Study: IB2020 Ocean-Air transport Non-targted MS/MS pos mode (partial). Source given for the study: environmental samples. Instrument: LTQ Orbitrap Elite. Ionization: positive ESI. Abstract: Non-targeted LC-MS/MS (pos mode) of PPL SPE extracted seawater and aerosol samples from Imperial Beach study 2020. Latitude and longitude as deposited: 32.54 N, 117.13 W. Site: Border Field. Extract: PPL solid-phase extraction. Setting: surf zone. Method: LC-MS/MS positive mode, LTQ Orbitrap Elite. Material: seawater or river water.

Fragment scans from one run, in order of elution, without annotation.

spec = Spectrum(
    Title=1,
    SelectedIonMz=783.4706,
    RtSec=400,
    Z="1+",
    data={783.4683: 100, 491.2764: 1, 549.3190: 1, 315.1767: 1}
)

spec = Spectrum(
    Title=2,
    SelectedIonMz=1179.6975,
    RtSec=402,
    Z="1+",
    data={1179.6926: 100, 610.3491: 14, 552.3099: 12, 609.3426: 10, 611.3452: 9, 592.3335: 9, 551.3030: 8, 668.3855: 8, 553.3059: 7, 669.3858: 7, 591.3289: 6, 651.3740: 5, 667.3817: 5, 593.3325: 4, 355.9519: 3, 649.3708: 3, 607.2163: 3, 129.1041: 3, 699.4400: 3, 544.3567: 3, 518.8376: 3, 877.8788: 3, 240.1125: 3, 358.2353: 3, 174.8068: 3, 522.6249: 3, 302.0586: 3, 851.0563: 3, 121.8704: 3, 117.8626: 3, 72.0777: 3, 133.1118: 2, 78.0421: 2, 61.9576: 2, 109.0170: 2, 88.8813: 2}
)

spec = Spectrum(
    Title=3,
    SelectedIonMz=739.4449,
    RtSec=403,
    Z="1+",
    data={739.4428: 100}
)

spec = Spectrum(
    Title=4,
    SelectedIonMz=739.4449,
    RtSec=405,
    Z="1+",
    data={739.4427: 100, 739.5541: 3}
)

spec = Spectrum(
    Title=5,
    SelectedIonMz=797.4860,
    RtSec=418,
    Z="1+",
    data={797.4835: 100, 797.6110: 3, 797.6660: 3}
)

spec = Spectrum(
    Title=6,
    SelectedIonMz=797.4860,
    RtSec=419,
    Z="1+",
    data={797.4832: 100, 797.6113: 4, 797.6661: 3}
)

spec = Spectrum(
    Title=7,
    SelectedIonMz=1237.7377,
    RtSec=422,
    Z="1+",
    data={1237.7335: 100, 610.3453: 19, 668.3842: 15, 609.3333: 12, 552.2990: 10, 650.3653: 10, 667.3745: 10, 611.3432: 8, 591.3253: 8, 551.2974: 7, 649.3681: 7, 592.3283: 7, 553.2993: 5, 166.8582: 5, 640.8483: 5, 96.0453: 4, 82.8818: 4, 489.3776: 4, 81.0979: 4, 805.8807: 4, 905.4783: 4, 416.8816: 4, 456.1786: 4, 757.4080: 4, 517.4331: 4, 63.0191: 4, 276.6937: 4, 154.9498: 4, 121.0678: 4, 291.8554: 3, 437.7780: 3, 221.7919: 3, 237.8506: 3, 540.6185: 3, 192.8618: 3, 57.9260: 3}
)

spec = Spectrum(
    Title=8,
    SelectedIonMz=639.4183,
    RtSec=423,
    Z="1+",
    data={638.4143: 100, 639.4169: 71, 639.5491: 1}
)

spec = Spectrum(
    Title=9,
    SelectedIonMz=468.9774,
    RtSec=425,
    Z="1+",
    data={468.9770: 100, 174.0673: 12, 169.0128: 5, 175.0751: 5, 186.0156: 2, 326.9507: 1, 342.0724: 1, 300.9713: 1, 324.0615: 1}
)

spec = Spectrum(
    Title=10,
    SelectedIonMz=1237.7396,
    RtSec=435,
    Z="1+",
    data={1237.7357: 100, 610.3509: 21, 669.3832: 12, 551.2972: 12, 668.3721: 9, 611.3401: 8, 592.3324: 8, 776.7015: 7, 116.9457: 7, 552.3029: 7, 662.5152: 6, 899.8376: 6, 609.3320: 6, 198.9982: 6, 85.9656: 6, 295.0161: 6, 486.2978: 6, 665.8815: 5}
)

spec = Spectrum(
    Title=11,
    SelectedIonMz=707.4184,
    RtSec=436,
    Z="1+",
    data={707.4173: 100, 105.1049: 1}
)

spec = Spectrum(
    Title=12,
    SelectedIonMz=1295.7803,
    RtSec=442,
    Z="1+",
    data={1295.7716: 100, 668.3889: 20, 669.3857: 17, 609.3348: 16, 552.3017: 13, 610.3420: 13, 726.4222: 13, 667.3792: 10, 1111.6614: 8, 800.8851: 8, 124.0909: 8, 553.3094: 8, 611.3419: 7, 591.8477: 7, 288.2148: 7, 328.2429: 7, 499.3673: 7, 263.9999: 7, 656.8043: 7, 66.9994: 6, 190.9500: 6, 191.2238: 6}
)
